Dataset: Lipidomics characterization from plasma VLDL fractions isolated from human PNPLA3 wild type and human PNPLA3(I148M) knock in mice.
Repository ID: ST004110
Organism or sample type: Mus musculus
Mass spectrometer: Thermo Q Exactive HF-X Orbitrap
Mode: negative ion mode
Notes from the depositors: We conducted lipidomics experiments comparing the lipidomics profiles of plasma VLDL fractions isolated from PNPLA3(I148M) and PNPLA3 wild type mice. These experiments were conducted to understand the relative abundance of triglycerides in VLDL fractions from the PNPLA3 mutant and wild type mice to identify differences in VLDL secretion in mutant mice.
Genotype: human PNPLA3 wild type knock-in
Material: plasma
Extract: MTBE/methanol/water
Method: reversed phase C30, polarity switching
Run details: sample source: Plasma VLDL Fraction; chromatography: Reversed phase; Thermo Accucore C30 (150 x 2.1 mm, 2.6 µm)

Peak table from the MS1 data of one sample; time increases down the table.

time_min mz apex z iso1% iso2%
15.35 224.953 1.5e5 - - -
15.35 484.955 8.9e4 - - -
15.35 245.989 8.9e4 - - -
15.35 278.111 7.2e4 - - -
15.36 250.981 1.8e5 - - -
15.36 232.932 1.1e5 - - -
15.36 358.087 5.1e4 - - -
15.38 249.964 1.5e5 - - -
15.38 287.070 9.8e4 - - -
15.38 260.916 7.0e4 - - -
15.38 731.623 5.4e4 - - -
15.39 290.119 9.7e4 - - -
15.39 208.073 8.0e4 - - -
15.39 315.082 6.8e4 - - -
15.42 248.826 9.9e4 - - -
15.42 642.807 8.6e4 - - -
15.42 509.494 5.3e4 - - -
15.44 285.909 1.1e5 - - -
15.45 239.903 7.9e4 - - -
15.47 403.093 1.1e5 - - -
15.47 247.983 7.0e4 - - -
15.47 292.090 6.2e4 - - -
15.47 576.882 5.6e4 - - -
15.48 219.098 5.0e4 - - -
15.50 224.950 1.3e5 - - -
15.50 249.964 1.2e5 - - -
15.50 248.830 1.0e5 - - -
15.50 287.069 9.6e4 - - -
15.50 353.955 9.5e4 - - -
15.50 610.842 6.6e4 - - -
15.51 247.794 9.4e4 - - -
15.51 357.116 8.4e4 - - -
15.51 701.585 7.8e4 - - -
15.51 203.060 7.8e4 - - -
15.53 250.161 9.8e4 - - -
15.53 300.082 7.5e4 - - -
15.53 237.931 5.7e4 - - -
15.54 372.127 6.2e4 - - -
15.56 640.811 8.0e4 - - -
15.56 396.892 8.0e4 - - -
15.56 357.153 6.3e4 - - -
15.59 352.854 6.7e4 - - -
15.59 231.048 5.1e4 - - -
15.60 228.905 1.2e5 - - -
15.60 624.859 8.5e4 - - -
15.60 507.208 7.6e4 - - -
15.60 508.894 6.3e4 - - -
15.62 260.916 9.4e4 - - -
15.62 288.936 8.9e4 - - -
15.62 317.966 6.8e4 - - -
15.63 249.964 1.3e5 - - -
15.63 262.990 7.8e4 - - -
15.63 756.945 7.6e4 - - -
15.66 247.984 7.1e4 - - -
15.66 454.436 6.8e4 - - -
15.66 467.949 5.6e4 - - -
15.68 280.090 1.0e5 - - -
15.68 346.997 9.1e4 - - -
15.68 247.795 7.4e4 - - -
15.68 709.648 6.9e4 - - -
15.68 209.154 6.4e4 - - -
15.69 362.942 9.1e4 - - -
15.69 225.897 8.9e4 - - -
15.69 235.919 8.4e4 - - -
15.71 357.116 8.1e4 - - -
15.72 250.160 9.4e4 - - -
15.72 325.184 9.3e4 - - -
15.72 231.110 9.0e4 - - -
15.72 731.623 4.9e4 - - -
15.74 239.903 8.5e4 - - -
15.74 455.411 6.3e4 - - -
15.75 259.936 9.7e4 - - -
15.75 248.830 9.4e4 - - -
15.75 840.944 8.1e4 - - -
15.75 590.898 7.3e4 - - -
15.75 219.098 6.6e4 - - -
15.77 701.585 6.2e4 - - -
15.78 484.955 9.0e4 - - -
15.78 273.120 6.2e4 - - -
15.80 753.575 7.1e4 - - -
15.81 690.956 7.1e4 - - -
15.82 832.609 2.2e5 - - -
15.82 350.868 2.0e5 - - -
15.82 562.874 1.7e5 - - -
15.82 358.899 1.6e5 - - -
15.82 685.589 1.5e5 - - -
15.82 238.008 8.3e4 - - -
15.82 540.924 6.4e4 - - -
15.84 413.091 6.5e4 - - -
15.84 230.097 5.3e4 - - -
15.85 855.660 1.1e5 - - -
15.85 237.076 9.9e4 - - -
15.85 376.068 8.0e4 - - -
15.87 472.936 7.6e4 - - -
15.88 231.049 7.1e4 - - -
15.88 342.053 6.8e4 - - -
15.88 514.922 6.6e4 - - -
15.88 399.960 5.5e4 - - -
15.90 833.611 1.1e5 - - -
15.90 536.864 1.1e5 - - -
15.91 499.436 8.0e4 - - -
15.91 260.916 7.5e4 - - -
15.91 301.525 6.6e4 - - -
15.91 209.154 6.4e4 - - -
15.93 248.730 1.4e5 - - -
15.93 552.943 9.2e4 - - -
15.93 358.087 8.0e4 - - -
15.93 582.883 7.8e4 - - -
15.93 762.602 7.8e4 - - -
15.93 500.907 7.2e4 - - -
15.94 290.119 8.7e4 - - -
15.94 355.087 8.7e4 - - -
15.94 414.125 7.9e4 - - -
15.94 652.829 7.5e4 - - -
15.94 507.207 7.2e4 - - -
15.94 743.595 7.1e4 - - -
15.94 414.985 5.8e4 - - -
15.96 249.964 1.8e5 - - -
15.96 443.151 8.8e4 - - -
15.96 568.893 8.2e4 - - -
15.96 425.401 8.0e4 - - -
15.96 610.843 7.9e4 - - -
15.97 624.859 1.0e5 - - -
15.97 209.926 7.4e4 - - -
15.97 582.909 7.0e4 - - -
15.99 203.060 7.2e4 - - -
15.99 555.499 5.6e4 - - -
15.99 658.820 5.1e4 - - -
16.00 249.214 1.1e5 - - -
16.00 770.962 7.3e4 - - -
16.00 216.118 6.1e4 - - -
16.03 225.897 7.3e4 - - -
16.03 393.943 6.3e4 - - -
16.03 228.982 5.4e4 - - -
16.04 467.948 8.0e4 - - -
16.04 357.116 8.0e4 - - -
16.06 483.443 1.5e5 - - -
16.06 248.830 9.0e4 - - -
16.06 238.008 8.5e4 - - -
16.07 514.894 1.2e5 - - -
16.07 248.827 9.2e4 - - -
16.07 259.936 8.6e4 - - -
16.07 719.587 6.4e4 - - -
16.10 798.607 1.2e5 - - -
16.10 227.028 6.1e4 - - -
16.12 540.858 1.0e5 - - -
16.12 731.623 7.5e4 - - -
16.13 509.494 7.2e4 - - -
16.13 507.208 6.6e4 - - -
16.13 499.436 5.7e4 - - -
16.15 609.558 1.5e5 - - -
16.15 353.955 8.9e4 - - -
16.16 455.411 6.3e4 - - -
16.18 312.911 1.4e5 - - -
16.18 249.214 9.6e4 - - -
16.18 288.936 8.8e4 - - -
16.18 425.400 8.0e4 - - -
16.18 550.945 7.7e4 - - -
16.18 590.898 6.4e4 - - -
16.18 218.078 6.3e4 - - -
16.19 358.899 1.5e5 - - -
16.19 350.868 1.5e5 - - -
16.19 258.917 1.0e5 - - -
16.21 203.060 8.8e4 - - -
16.21 219.098 6.1e4 - - -
16.21 230.098 5.8e4 - - -
16.22 249.964 1.4e5 - - -
16.22 709.647 1.1e5 - - -
16.25 554.874 1.0e5 - - -
16.25 247.983 7.9e4 - - -
16.26 550.880 9.4e4 - - -
16.26 329.158 8.1e4 - - -
16.28 287.070 9.5e4 - - -
16.28 552.943 7.6e4 - - -
16.31 249.964 1.3e5 - - -
16.31 304.914 1.1e5 - - -
16.31 540.858 8.5e4 - - -
16.31 227.028 7.8e4 - - -
16.31 386.130 5.0e4 - - -
16.32 260.916 8.9e4 - - -
16.32 840.946 7.2e4 - - -
16.32 454.435 6.7e4 - - -
16.32 342.053 6.6e4 - - -
16.32 278.111 6.6e4 - - -
16.32 397.369 6.3e4 - - -
16.32 658.820 6.3e4 - - -
16.34 262.990 7.7e4 - - -
16.34 539.505 6.1e4 - - -
16.35 640.810 7.1e4 - - -
16.35 756.945 7.0e4 - - -
16.35 249.121 6.6e4 - - -
16.35 292.090 5.7e4 - - -
16.37 248.937 1.4e5 - - -
16.37 701.585 6.1e4 - - -
16.37 455.411 5.5e4 - - -
16.40 453.432 1.8e5 - - -
16.41 249.214 1.1e5 - - -
16.41 203.060 6.6e4 - - -
16.41 346.997 5.5e4 - - -
16.41 325.956 5.3e4 - - -
16.43 414.125 8.9e4 - - -
16.43 249.117 8.8e4 - - -
16.43 290.119 8.0e4 - - -
16.43 399.960 7.4e4 - - -
16.43 466.944 5.6e4 - - -
16.43 523.510 5.4e4 - - -
16.46 482.958 9.4e4 - - -
16.47 236.106 5.2e4 - - -
16.49 238.008 7.9e4 - - -
16.50 362.941 1.1e5 - - -
16.50 372.127 7.4e4 - - -
16.50 219.098 6.5e4 - - -
16.51 236.930 1.3e5 - - -
16.51 390.872 6.1e4 - - -
16.51 582.909 5.2e4 - - -
16.53 350.867 1.4e5 - - -
16.53 312.911 1.3e5 - - -
16.53 235.919 8.5e4 - - -
16.53 249.120 7.6e4 - - -
16.53 301.524 5.5e4 - - -
16.54 640.810 7.2e4 - - -
16.56 357.153 1.0e5 - - -
16.56 507.208 9.8e4 - - -
16.56 540.858 8.6e4 - - -
16.56 228.905 7.8e4 - - -
16.56 228.964 6.6e4 - - -
16.56 393.944 6.0e4 - - -
16.56 590.898 5.9e4 - - -
16.56 344.091 5.6e4 - - -
16.57 249.023 1.5e5 - - -
16.57 471.943 6.7e4 - - -
16.57 482.466 6.5e4 - - -
16.59 249.964 1.5e5 - - -
16.59 793.630 5.8e4 - - -
16.59 455.411 5.3e4 - - -
16.62 560.876 2.0e5 - - -
16.62 358.899 1.5e5 - - -
16.62 225.897 1.4e5 - - -
16.62 248.828 1.0e5 - - -
16.62 656.886 5.2e4 - - -
16.63 232.932 1.0e5 - - -
16.65 536.864 9.1e4 - - -
16.65 358.087 7.7e4 - - -
16.65 550.945 6.6e4 - - -
16.65 534.932 6.2e4 - - -
16.65 567.537 5.7e4 - - -
16.66 396.891 1.1e5 - - -
16.66 243.060 1.0e5 - - -
16.66 386.130 6.5e4 - - -
16.68 568.893 1.1e5 - - -
16.68 455.152 8.6e4 - - -
16.68 287.069 7.2e4 - - -
16.68 500.907 6.1e4 - - -
16.68 466.945 5.3e4 - - -
16.69 443.151 1.1e5 - - -
16.69 311.169 1.0e5 - - -
16.69 770.961 8.1e4 - - -
16.69 719.587 7.1e4 - - -
16.71 224.952 1.5e5 - - -
16.71 425.400 8.0e4 - - -
16.71 616.870 7.0e4 - - -
16.72 610.842 8.9e4 - - -
16.72 413.091 7.2e4 - - -
16.72 355.087 6.8e4 - - -
16.73 838.948 1.2e5 - - -
16.73 262.989 8.8e4 - - -
16.73 582.908 7.1e4 - - -
16.75 482.957 9.6e4 - - -
16.75 743.596 7.5e4 - - -
16.76 640.810 7.0e4 - - -
16.78 219.098 8.1e4 - - -
16.78 216.118 7.9e4 - - -
16.78 288.936 6.5e4 - - -
16.78 225.897 6.5e4 - - -
16.79 301.528 6.3e4 - - -
16.79 236.106 5.5e4 - - -
16.81 260.916 9.6e4 - - -
16.84 259.936 9.1e4 - - -
16.84 371.902 7.7e4 - - -
16.84 306.919 7.6e4 - - -
16.84 208.072 7.0e4 - - -
16.85 468.451 7.6e4 - - -
16.85 719.588 7.2e4 - - -
16.87 372.127 6.6e4 - - -
16.88 458.895 6.8e4 - - -
16.88 342.053 5.4e4 - - -
16.90 484.955 6.9e4 - - -
16.90 230.097 6.4e4 - - -
16.91 224.952 1.4e5 - - -
16.91 735.582 1.1e5 - - -
16.91 339.905 6.9e4 - - -
16.93 315.082 8.6e4 - - -
16.93 640.811 6.4e4 - - -
16.94 285.909 9.9e4 - - -
16.94 231.048 9.6e4 - - -
16.94 624.860 9.5e4 - - -
16.96 287.069 9.5e4 - - -
16.97 280.090 1.0e5 - - -
16.97 610.842 5.7e4 - - -
16.99 414.124 9.0e4 - - -
16.99 467.948 7.3e4 2 72 -
17.00 550.880 1.1e5 - - -
17.00 266.910 6.7e4 - - -
17.00 212.965 5.4e4 - - -
17.02 762.602 1.0e5 - - -
17.02 346.997 7.9e4 - - -
17.02 247.983 6.1e4 - - -
17.03 362.942 9.8e4 - - -
17.03 482.466 9.7e4 - - -
17.05 248.730 1.2e5 - - -
17.05 357.153 7.5e4 - - -
17.05 342.053 6.5e4 - - -
17.06 247.794 8.8e4 - - -
17.06 358.087 8.2e4 - - -
17.08 231.048 7.8e4 - - -
17.08 540.858 7.7e4 - - -
17.08 616.870 7.1e4 - - -
17.09 467.447 1.9e5 - - -
17.09 248.830 9.3e4 - - -
17.11 538.926 1.2e5 - - -
17.11 329.158 1.2e5 - - -
17.11 693.653 1.0e5 - - -
17.12 357.116 1.2e5 - - -
17.12 228.905 9.7e4 - - -
17.12 262.990 8.9e4 - - -
17.12 731.622 8.5e4 - - -
17.12 218.078 8.3e4 - - -
17.13 358.899 1.5e5 - - -
17.13 498.785 1.3e5 - - -
17.13 258.916 1.1e5 - - -
17.13 250.160 9.7e4 - - -
17.13 468.451 7.9e4 - - -
17.13 313.046 7.2e4 - - -
17.13 690.955 6.7e4 - - -
17.13 239.903 6.2e4 - - -
17.13 567.537 5.6e4 - - -
17.15 273.121 8.0e4 - - -
17.15 472.936 6.6e4 - - -
17.16 243.060 1.0e5 - - -
17.16 413.091 7.3e4 - - -
17.16 758.942 7.2e4 - - -
17.16 216.118 6.9e4 - - -
17.16 514.921 6.9e4 - - -
17.18 362.941 8.3e4 - - -
17.18 300.082 7.1e4 - - -
17.18 640.810 6.5e4 - - -
17.19 831.661 2.2e5 1 49 -
17.19 249.009 1.2e5 - - -
17.21 237.076 1.1e5 - - -
17.21 301.115 1.0e5 - - -
17.21 756.945 9.9e4 - - -
17.21 248.827 8.4e4 - - -
17.21 484.955 8.0e4 - - -
17.22 560.876 1.5e5 - - -
17.22 232.932 9.4e4 - - -
17.24 455.411 5.3e4 - - -
17.25 208.072 8.8e4 - - -
17.25 772.959 7.5e4 - - -
17.25 236.106 7.3e4 - - -
17.25 414.125 6.7e4 - - -
17.25 208.049 6.4e4 - - -
17.25 288.936 6.1e4 - - -
17.27 249.118 1.0e5 - - -
17.27 550.945 8.0e4 - - -
17.27 317.966 6.9e4 - - -
17.27 525.490 6.0e4 - - -
17.28 230.097 7.3e4 - - -
17.30 306.919 8.3e4 - - -
17.30 238.008 7.7e4 - - -
17.30 616.869 7.5e4 - - -
17.31 386.130 8.2e4 - - -
17.33 224.948 1.6e5 - - -
17.33 770.962 7.5e4 - - -
17.33 374.907 7.4e4 - - -
17.33 583.530 7.0e4 - - -
17.33 301.525 6.5e4 - - -
17.34 290.119 9.4e4 - - -
17.34 428.102 4.9e4 - - -
17.35 231.048 7.7e4 - - -
17.35 311.048 5.8e4 - - -
17.37 266.910 8.0e4 - - -
17.37 427.971 7.4e4 - - -
17.37 328.904 6.5e4 - - -
17.38 656.823 1.1e5 - - -
17.38 482.467 8.8e4 - - -
17.38 714.623 6.8e4 - - -
17.40 372.127 7.9e4 - - -
17.40 690.955 7.8e4 - - -
17.40 259.936 7.1e4 - - -
17.41 560.876 1.6e5 - - -
17.41 248.729 1.2e5 - - -
17.41 273.120 9.5e4 - - -
17.41 551.542 8.8e4 - - -
17.41 315.082 6.1e4 - - -
17.43 228.905 5.7e4 - - -
17.44 317.965 1.1e5 - - -
17.44 306.919 8.8e4 - - -
17.44 552.942 8.6e4 - - -
17.44 313.047 8.5e4 - - -
17.44 468.451 8.0e4 - - -
